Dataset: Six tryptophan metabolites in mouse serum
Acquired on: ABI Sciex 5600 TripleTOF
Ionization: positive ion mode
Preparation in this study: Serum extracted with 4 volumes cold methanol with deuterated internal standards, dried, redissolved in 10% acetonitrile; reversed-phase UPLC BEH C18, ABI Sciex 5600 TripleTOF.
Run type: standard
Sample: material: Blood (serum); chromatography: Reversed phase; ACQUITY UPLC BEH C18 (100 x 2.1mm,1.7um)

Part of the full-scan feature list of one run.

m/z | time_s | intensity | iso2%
61.0070 | 585 | 7.0e1 | -
223.0942 | 585 | 7.0e1 | -
159.1167 | 585 | 6.9e1 | -
151.1110 | 585 | 6.7e1 | -
177.0537 | 585 | 5.2e1 | -
313.1624 | 585 | 5.0e1 | -
169.1227 | 585 | 4.0e1 | -
445.1222 | 588 | 7.2e1 | -
273.1678 | 588 | 6.4e1 | -
256.0808 | 588 | 5.7e1 | -
61.0393 | 593 | 2.0e2 | -
389.2506 | 596 | 6.6e2 | -
311.1454 | 596 | 6.6e1 | -
223.1309 | 596 | 5.8e1 | -
187.9232 | 596 | 5.2e1 | -
74.0593 | 596 | 3.8e1 | -
191.1272 | 598 | 5.3e2 | -
262.0494 | 598 | 2.4e2 | -
499.2049 | 598 | 2.3e2 | -
73.0280 | 598 | 1.9e2 | -
414.2670 | 598 | 1.7e2 | -
373.1819 | 598 | 1.2e2 | -
279.1590 | 598 | 9.5e1 | -
195.1357 | 598 | 9.1e1 | -
365.1376 | 598 | 6.1e1 | -
148.9322 | 598 | 5.1e1 | -
181.9278 | 598 | 4.7e1 | -
265.1802 | 598 | 4.5e1 | -
297.1038 | 598 | 3.8e1 | -
216.0886 | 601 | 1.2e2 | -
207.0989 | 601 | 5.9e1 | -
218.9271 | 601 | 5.8e1 | -
226.9508 | 601 | 4.6e1 | -
403.1837 | 604 | 1.9e2 | -
251.1256 | 604 | 1.3e2 | -
171.9920 | 604 | 1.2e2 | -
341.0968 | 604 | 1.2e2 | -
335.1570 | 604 | 7.1e1 | -
309.1686 | 604 | 6.1e1 | -
252.1601 | 604 | 5.9e1 | -
87.9364 | 604 | 5.4e1 | -
221.1526 | 604 | 5.3e1 | -
332.2087 | 604 | 5.3e1 | -
370.8369 | 604 | 4.9e1 | -
151.0748 | 606 | 9.1e1 | -
398.7623 | 606 | 5.7e1 | -
536.1612 | 606 | 5.2e1 | -
833.5906 | 606 | 5.0e1 | -
191.0683 | 606 | 4.8e1 | -
425.1682 | 609 | 4.0e2 | -
193.1584 | 609 | 1.6e2 | -
233.1523 | 609 | 1.3e2 | -
283.1529 | 609 | 1.2e2 | -
542.2463 | 609 | 9.4e1 | -
313.9033 | 609 | 7.0e1 | -
337.1649 | 611 | 7.0e1 | -
286.9220 | 611 | 4.5e1 | -
139.1107 | 614 | 2.2e2 | -
202.2153 | 614 | 7.6e1 | -
229.1411 | 614 | 7.6e1 | -
237.1118 | 617 | 1.0e2 | -
215.0893 | 617 | 1.0e2 | -
834.5943 | 617 | 9.8e1 | -
251.1622 | 617 | 8.5e1 | -
225.1478 | 617 | 6.8e1 | -
135.9257 | 617 | 6.6e1 | -
353.1547 | 617 | 6.1e1 | -
186.9811 | 617 | 4.9e1 | -
158.0975 | 617 | 4.8e1 | -
387.2370 | 617 | 4.5e1 | -
266.1728 | 619 | 1.2e3 | -
244.1906 | 619 | 1.0e3 | -
277.1411 | 619 | 6.3e1 | -
212.8803 | 619 | 5.1e1 | -
177.0896 | 619 | 4.6e1 | -
162.0756 | 622 | 3.5e2 | -
215.1247 | 622 | 1.3e2 | -
314.1451 | 622 | 1.1e2 | -
160.9624 | 622 | 1.1e2 | -
291.1564 | 622 | 8.6e1 | -
436.3413 | 622 | 8.1e1 | -
243.8859 | 622 | 7.5e1 | -
335.1251 | 624 | 5.0e2 | -
71.9287 | 624 | 2.5e2 | -
417.1626 | 624 | 2.4e2 | -
275.8883 | 624 | 2.2e2 | -
275.1617 | 624 | 1.4e2 | -
207.1354 | 624 | 1.3e2 | -
193.1212 | 624 | 1.1e2 | -
332.2084 | 624 | 1.1e2 | -
734.5617 | 624 | 1.1e2 | -
241.8839 | 624 | 9.9e1 | -
341.1955 | 624 | 9.1e1 | -
401.2145 | 624 | 6.9e1 | -
367.1389 | 624 | 5.7e1 | -
323.1846 | 624 | 5.4e1 | -
832.5792 | 627 | 4.4e2 | -
214.1794 | 627 | 2.3e2 | -
812.6053 | 627 | 2.2e2 | -
309.1315 | 627 | 2.1e2 | -
393.2957 | 627 | 2.0e2 | -
56.0114 | 627 | 1.9e2 | -
809.5854 | 627 | 1.6e2 | -
212.1337 | 627 | 1.5e2 | -
56.0492 | 627 | 1.2e2 | -
179.1047 | 627 | 1.2e2 | -
62.8652 | 627 | 1.1e2 | -
301.1411 | 627 | 1.0e2 | -
235.1300 | 627 | 9.9e1 | -
403.1870 | 627 | 9.7e1 | -
88.0758 | 627 | 8.7e1 | -
141.0695 | 627 | 8.6e1 | -
125.0584 | 627 | 8.1e1 | -
79.9965 | 627 | 6.8e1 | -
83.9398 | 627 | 6.7e1 | -
61.0073 | 627 | 6.3e1 | -
142.9629 | 627 | 5.8e1 | -
91.0543 | 627 | 5.0e1 | -
236.1640 | 629 | 2.9e2 | -
295.1517 | 629 | 1.9e2 | -
209.1156 | 629 | 1.1e2 | -
568.3389 | 629 | 9.2e1 | -
137.9633 | 629 | 9.1e1 | -
249.1104 | 629 | 8.4e1 | -
536.1676 | 629 | 8.2e1 | -
125.0929 | 629 | 6.7e1 | -
236.9386 | 632 | 3.2e2 | -
397.1822 | 632 | 1.8e2 | -
108.9606 | 632 | 1.2e2 | -
235.1683 | 632 | 1.0e2 | -
151.1109 | 632 | 7.5e1 | -
213.1463 | 635 | 4.9e2 | -
392.2881 | 635 | 2.6e2 | -
542.3213 | 635 | 1.6e2 | -
250.1806 | 635 | 1.5e2 | -
371.1027 | 635 | 1.3e2 | -
332.0957 | 635 | 1.2e2 | -
125.9870 | 635 | 1.1e2 | -
279.1569 | 635 | 1.0e2 | -
457.2646 | 635 | 8.9e1 | -
315.1845 | 635 | 8.4e1 | -
191.1053 | 635 | 7.6e1 | -
56.1548 | 635 | 7.5e1 | -
184.8869 | 635 | 5.6e1 | -
265.1787 | 637 | 7.2e1 | -
195.9127 | 640 | 1.6e2 | -
221.1154 | 640 | 3.7e1 | -
253.1412 | 642 | 1.0e2 | -
153.1257 | 642 | 9.8e1 | -
336.1278 | 642 | 9.4e1 | -
398.7616 | 642 | 7.8e1 | -
309.1685 | 642 | 7.1e1 | -
291.1587 | 642 | 6.9e1 | -
169.0859 | 642 | 6.7e1 | -
80.0491 | 642 | 6.6e1 | -
281.1360 | 642 | 5.5e1 | -
269.1381 | 642 | 4.8e1 | -
227.1255 | 645 | 4.0e2 | -
295.8525 | 645 | 4.8e1 | -
522.3521 | 648 | 7.6e1 | -
497.3393 | 648 | 7.4e1 | -
303.1431 | 648 | 4.6e1 | -
261.1099 | 650 | 4.3e2 | -
783.5663 | 650 | 9.4e1 | -
221.1528 | 650 | 5.5e1 | -
148.9320 | 650 | 3.0e1 | -
77.9983 | 650 | 3.0e1 | -
353.2277 | 653 | 7.2e1 | -
249.1463 | 653 | 5.9e1 | -
87.9236 | 653 | 4.0e1 | -
117.9340 | 655 | 3.6e2 | -
356.2790 | 655 | 1.4e2 | -
393.2064 | 655 | 1.1e2 | -
204.0981 | 655 | 9.7e1 | -
67.0216 | 655 | 8.6e1 | -
223.1695 | 655 | 7.2e1 | -
193.1592 | 658 | 2.7e2 | -
762.5892 | 658 | 2.6e2 | -
313.1435 | 658 | 2.2e2 | -
81.9367 | 658 | 1.3e2 | -
215.0878 | 658 | 1.3e2 | -
177.0903 | 658 | 9.2e1 | -
313.9078 | 658 | 7.9e1 | -
249.1123 | 658 | 7.8e1 | -
139.1116 | 658 | 7.0e1 | -
290.8590 | 658 | 6.7e1 | -
69.0444 | 658 | 5.7e1 | -
79.0206 | 658 | 3.5e1 | -
359.2015 | 661 | 1.8e2 | -
336.1310 | 661 | 1.6e2 | -
219.1729 | 661 | 1.6e2 | -
233.1513 | 661 | 1.5e2 | -
225.9134 | 661 | 1.4e2 | -
117.9590 | 661 | 1.4e2 | -
327.0771 | 661 | 1.3e2 | -
351.2107 | 661 | 1.2e2 | -
256.0806 | 661 | 1.2e2 | -
325.1625 | 661 | 1.1e2 | -
285.1305 | 661 | 9.5e1 | -
139.0764 | 661 | 8.5e1 | -
223.0960 | 661 | 8.4e1 | -
206.9465 | 661 | 6.9e1 | -
373.2186 | 663 | 2.8e2 | -
156.0417 | 663 | 6.0e1 | -
447.2929 | 668 | 2.2e2 | -
245.0787 | 668 | 1.6e2 | -
357.1891 | 668 | 8.2e1 | -
271.0955 | 671 | 5.0e2 | -
294.1684 | 671 | 2.8e2 | -
437.2300 | 671 | 1.7e2 | -
261.1321 | 671 | 1.2e2 | -
211.0930 | 671 | 1.2e2 | -
141.0697 | 671 | 8.5e1 | -
101.9634 | 671 | 8.2e1 | -
197.1190 | 671 | 7.7e1 | -
191.1038 | 671 | 6.8e1 | -
291.1549 | 671 | 5.0e1 | -
221.1169 | 671 | 4.9e1 | -
56.0495 | 671 | 4.4e1 | -
358.2008 | 673 | 2.1e2 | -
163.0758 | 673 | 1.7e2 | -
548.2695 | 673 | 1.7e2 | -
303.8844 | 673 | 1.6e2 | -
293.1376 | 673 | 1.0e2 | -
391.2075 | 673 | 9.3e1 | -
160.9651 | 673 | 8.8e1 | -
226.9501 | 673 | 8.2e1 | -
151.1111 | 673 | 7.3e1 | -
77.3433 | 673 | 6.8e1 | -
355.1074 | 673 | 6.5e1 | -
186.9793 | 673 | 5.6e1 | -
499.2084 | 673 | 4.5e1 | -
365.1927 | 673 | 3.8e1 | -
85.9936 | 673 | 3.7e1 | -
279.0922 | 676 | 9.6e1 | -
253.9085 | 676 | 7.1e1 | -
536.1670 | 679 | 7.1e1 | -
291.1222 | 679 | 5.9e1 | -
281.0514 | 681 | 6.1e2 | -
329.1571 | 681 | 1.7e2 | -
261.1285 | 681 | 1.2e2 | -
437.2387 | 681 | 1.2e2 | -
153.0891 | 681 | 5.2e1 | -
243.8839 | 684 | 1.1e2 | -
240.1952 | 684 | 7.7e1 | -
331.8839 | 684 | 5.7e1 | -
335.2181 | 684 | 5.4e1 | -
142.9635 | 684 | 3.6e1 | -
55.0081 | 686 | 2.5e2 | -
209.9425 | 686 | 5.3e1 | -
195.1000 | 692 | 2.1e2 | -
341.1568 | 694 | 2.9e2 | -
355.1097 | 694 | 1.3e2 | -
251.1257 | 694 | 1.2e2 | -
135.9263 | 694 | 6.8e1 | -
445.1219 | 694 | 5.6e1 | -
128.9508 | 697 | 3.3e2 | -
186.9562 | 697 | 2.8e2 | -
545.3426 | 697 | 2.7e2 | -
437.2339 | 697 | 2.4e2 | -
303.1503 | 697 | 1.7e2 | -
179.0688 | 697 | 1.4e2 | -
205.0850 | 697 | 1.0e2 | -
309.1677 | 697 | 1.0e2 | -
307.8627 | 697 | 8.4e1 | -
80.0493 | 697 | 6.9e1 | -
275.8853 | 697 | 6.4e1 | -
103.9547 | 697 | 5.9e1 | -
500.2767 | 699 | 1.4e2 | -
481.2576 | 699 | 8.0e1 | -
158.1533 | 702 | 7.4e2 | -
383.1821 | 702 | 4.0e2 | -
211.1692 | 702 | 2.4e2 | -
273.2536 | 702 | 1.9e2 | -
193.1587 | 702 | 1.8e2 | -
542.3186 | 702 | 1.6e2 | -
367.2103 | 702 | 1.3e2 | -
223.1314 | 702 | 1.1e2 | -
139.9870 | 702 | 8.3e1 | -
235.1689 | 702 | 6.2e1 | -
261.1096 | 705 | 3.4e2 | -
133.9282 | 705 | 2.9e2 | -
309.2016 | 705 | 2.6e2 | -
182.9610 | 705 | 2.1e2 | -
123.0803 | 705 | 1.8e2 | -
305.1572 | 705 | 1.6e2 | -
171.0999 | 705 | 1.6e2 | -
181.0827 | 705 | 1.5e2 | -
237.1106 | 705 | 1.1e2 | -
384.3101 | 705 | 9.8e1 | -
194.1196 | 705 | 9.8e1 | -
69.0104 | 705 | 8.3e1 | -
97.9540 | 705 | 6.9e1 | -
157.0833 | 705 | 6.9e1 | -
337.1967 | 710 | 1.2e2 | -
193.0844 | 710 | 1.2e2 | -
109.1004 | 710 | 5.4e1 | -
235.0951 | 710 | 5.2e1 | -
96.9603 | 712 | 5.2e2 | -
235.1295 | 712 | 1.7e2 | -
807.5657 | 712 | 1.6e2 | -
271.0914 | 712 | 1.5e2 | -
758.6356 | 712 | 1.5e2 | -
123.0978 | 712 | 1.4e2 | -
119.0861 | 712 | 1.3e2 | -
87.9364 | 712 | 1.2e2 | -
407.2439 | 712 | 9.4e1 | -
55.0102 | 715 | 2.0e2 | -
261.1296 | 715 | 1.1e2 | -
857.5903 | 718 | 1.3e2 | -
657.2332 | 718 | 1.1e2 | -
257.1448 | 718 | 1.1e2 | -
239.1635 | 718 | 1.0e2 | -
409.1614 | 720 | 1.1e2 | -
333.2041 | 720 | 8.9e1 | -
307.1510 | 720 | 8.0e1 | -
876.5719 | 723 | 2.0e2 | -
425.1667 | 723 | 1.7e2 | -
349.1900 | 728 | 1.6e2 | -
77.3426 | 728 | 1.1e2 | -
315.1757 | 730 | 1.2e2 | -
356.2812 | 730 | 9.4e1 | -
332.2076 | 733 | 1.0e3 | -
903.5143 | 733 | 4.9e2 | -
528.2981 | 733 | 4.2e2 | -
431.2626 | 733 | 2.3e2 | -
333.2066 | 733 | 2.3e2 | -
785.6561 | 733 | 1.8e2 | -
149.0227 | 736 | 5.8e2 | -
376.2317 | 736 | 4.7e2 | -
874.5613 | 736 | 3.6e2 | -
821.0809 | 736 | 3.1e2 | -
407.2510 | 736 | 2.5e2 | -
319.1916 | 736 | 2.4e2 | -
113.0586 | 736 | 2.3e2 | -
128.1062 | 736 | 2.0e2 | -
351.2528 | 736 | 1.6e2 | -
99.9687 | 736 | 1.4e2 | -
392.2285 | 738 | 6.5e2 | -
875.4909 | 738 | 5.9e2 | -
341.1604 | 738 | 3.8e2 | -
814.0422 | 738 | 3.6e2 | -
267.1566 | 738 | 2.4e2 | -
736.5731 | 738 | 2.2e2 | -
447.2940 | 738 | 1.9e2 | -
150.1275 | 738 | 1.7e2 | -
125.9632 | 738 | 1.3e2 | -
480.2781 | 741 | 7.7e2 | -
866.5272 | 741 | 5.1e2 | -
777.5491 | 741 | 2.9e2 | -
227.1613 | 741 | 1.6e2 | -
335.2165 | 741 | 1.2e2 | -
790.5712 | 743 | 4.5e2 | -
389.2516 | 743 | 3.2e2 | -
525.3723 | 743 | 2.9e2 | -
253.1070 | 743 | 2.3e2 | -
877.5731 | 746 | 3.9e2 | -
858.5994 | 746 | 3.8e2 | -
841.5074 | 746 | 3.2e2 | -
239.1631 | 746 | 2.8e2 | -
279.0936 | 746 | 2.6e2 | -
373.2221 | 746 | 2.4e2 | -
279.1577 | 746 | 2.2e2 | -
908.5038 | 749 | 5.0e2 | -
236.1644 | 749 | 3.1e2 | -
888.5176 | 749 | 2.9e2 | -
500.2750 | 751 | 7.3e2 | -
757.5580 | 751 | 3.6e2 | -
789.6600 | 751 | 3.2e2 | -
331.2075 | 751 | 2.6e2 | -
865.5221 | 754 | 9.6e2 | -
797.5277 | 754 | 6.3e2 | -
901.5693 | 754 | 4.0e2 | -
233.1143 | 754 | 3.6e2 | -
529.2648 | 754 | 3.6e2 | -
890.5386 | 756 | 8.5e2 | -
745.5531 | 756 | 7.1e2 | -
524.2753 | 756 | 7.1e2 | -
840.5093 | 756 | 7.0e2 | -
804.5601 | 756 | 5.3e2 | -
904.5176 | 756 | 4.9e2 | -
839.5083 | 756 | 4.7e2 | -
595.2540 | 756 | 4.0e2 | -
186.2211 | 756 | 2.7e2 | -
570.3527 | 756 | 2.7e2 | -
351.2142 | 756 | 2.6e2 | -
882.4782 | 756 | 2.4e2 | -
339.1669 | 759 | 9.3e2 | -
415.2472 | 759 | 5.9e2 | -
569.3392 | 759 | 4.8e2 | -
861.5034 | 759 | 4.2e2 | -
864.5124 | 759 | 3.0e2 | -
825.5578 | 764 | 1.2e3 | -
866.5337 | 764 | 1.1e3 | -
390.7721 | 764 | 8.8e2 | -
525.3688 | 764 | 8.4e2 | -
422.7646 | 764 | 8.3e2 | -
803.5520 | 764 | 7.1e2 | -
841.5200 | 764 | 5.9e2 | 69
835.0503 | 767 | 1.2e3 | -
